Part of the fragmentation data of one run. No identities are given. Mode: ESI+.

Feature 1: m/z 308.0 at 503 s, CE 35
{"masses": [250.1, 255.0, 272.8, 284.8],
 "heights": [9, 6, 47, 100]}

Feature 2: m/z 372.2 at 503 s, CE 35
{"masses": [371.8],
 "heights": [100]}

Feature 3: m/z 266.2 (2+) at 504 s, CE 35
{"masses": [265.8, 266.8],
 "heights": [100, 1]}

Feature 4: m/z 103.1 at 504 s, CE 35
{"masses": [102.5, 103.5],
 "heights": [100, 25]}

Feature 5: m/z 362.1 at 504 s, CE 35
{"masses": [156.8, 230.8, 255.2, 267.8, 298.8, 315.9, 316.7, 326.7, 342.7, 343.8, 344.7, 350.1, 352.7, 356.2],
 "heights": [2, 4, 4, 2, 8, 6, 18, 16, 4, 45, 100, 5, 5, 11]}

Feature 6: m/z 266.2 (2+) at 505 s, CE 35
{"masses": [265.9, 266.8],
 "heights": [100, 1]}

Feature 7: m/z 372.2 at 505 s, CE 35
{"masses": [371.8],
 "heights": [100]}

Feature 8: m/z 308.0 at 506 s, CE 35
{"masses": [163.8, 175.9, 233.8, 254.8, 272.7, 276.7, 277.9, 279.7, 284.8, 287.8, 290.2, 290.9, 307.6],
 "heights": [1, 1, 1, 1, 1, 1, 1, 1, 1, 1, 1, 1, 100]}

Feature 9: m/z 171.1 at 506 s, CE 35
{"masses": [152.9],
 "heights": [100]}

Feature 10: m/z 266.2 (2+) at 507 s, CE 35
{"masses": [265.9, 266.8],
 "heights": [100, 1]}

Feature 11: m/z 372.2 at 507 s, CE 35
{"masses": [371.8],
 "heights": [100]}

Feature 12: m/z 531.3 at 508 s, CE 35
{"masses": [530.9],
 "heights": [100]}

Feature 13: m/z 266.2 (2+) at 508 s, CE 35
{"masses": [257.4, 265.9],
 "heights": [1, 100]}

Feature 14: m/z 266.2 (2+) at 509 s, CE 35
{"masses": [265.9, 266.8],
 "heights": [100, 1]}

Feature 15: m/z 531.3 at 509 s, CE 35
{"masses": [530.9],
 "heights": [100]}

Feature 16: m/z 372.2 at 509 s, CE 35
{"masses": [371.8],
 "heights": [100]}

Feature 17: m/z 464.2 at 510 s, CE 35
{"masses": [162.5, 266.6, 284.5, 288.6, 324.0, 324.7, 341.6, 428.6, 445.1, 446.1],
 "heights": [5, 4, 100, 4, 22, 89, 3, 15, 2, 30]}

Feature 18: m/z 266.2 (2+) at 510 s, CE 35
{"masses": [265.9, 266.7],
 "heights": [100, 1]}

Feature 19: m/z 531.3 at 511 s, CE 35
{"masses": [292.8],
 "heights": [100]}

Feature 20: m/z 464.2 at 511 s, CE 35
{"masses": [162.5, 266.6, 284.0, 284.7, 288.5, 324.5, 341.7, 428.6, 445.1, 446.2],
 "heights": [5, 2, 12, 86, 5, 100, 3, 10, 3, 25]}

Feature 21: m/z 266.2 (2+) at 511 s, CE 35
{"masses": [265.9, 266.8],
 "heights": [100, 4]}

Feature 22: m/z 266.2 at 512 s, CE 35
{"masses": [265.8],
 "heights": [100]}

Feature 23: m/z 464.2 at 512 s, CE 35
{"masses": [162.6, 270.5, 284.0, 284.6, 288.5, 324.5, 341.6, 428.6, 445.2, 446.1],
 "heights": [6, 2, 9, 91, 3, 100, 2, 7, 3, 22]}

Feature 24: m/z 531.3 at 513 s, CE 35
{"masses": [513.9],
 "heights": [100]}

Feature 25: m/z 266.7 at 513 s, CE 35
{"masses": [257.2, 266.4],
 "heights": [2, 100]}

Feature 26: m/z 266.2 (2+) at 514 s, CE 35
{"masses": [265.9, 266.8],
 "heights": [100, 1]}

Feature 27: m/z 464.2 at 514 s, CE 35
{"masses": [162.6, 284.5, 288.5, 324.5, 341.8, 428.5, 446.2],
 "heights": [5, 97, 5, 100, 2, 6, 23]}

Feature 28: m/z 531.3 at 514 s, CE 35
{"masses": [283.8, 484.5, 513.9],
 "heights": [81, 100, 87]}

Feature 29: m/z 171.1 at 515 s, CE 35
{"masses": [170.7],
 "heights": [100]}

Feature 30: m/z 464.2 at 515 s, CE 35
{"masses": [162.6, 284.6, 288.5, 324.5, 341.6, 428.6, 445.3, 446.2],
 "heights": [5, 92, 5, 100, 2, 4, 4, 21]}

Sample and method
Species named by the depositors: Solanum lycopersicum
Mass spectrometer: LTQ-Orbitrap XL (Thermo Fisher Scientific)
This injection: dev stage: stage 2 fruit; tissue: fruit; cultivar: Micro-Tom; ecotype: Micro-Tom; organism: Solanum lycopersicum
Study: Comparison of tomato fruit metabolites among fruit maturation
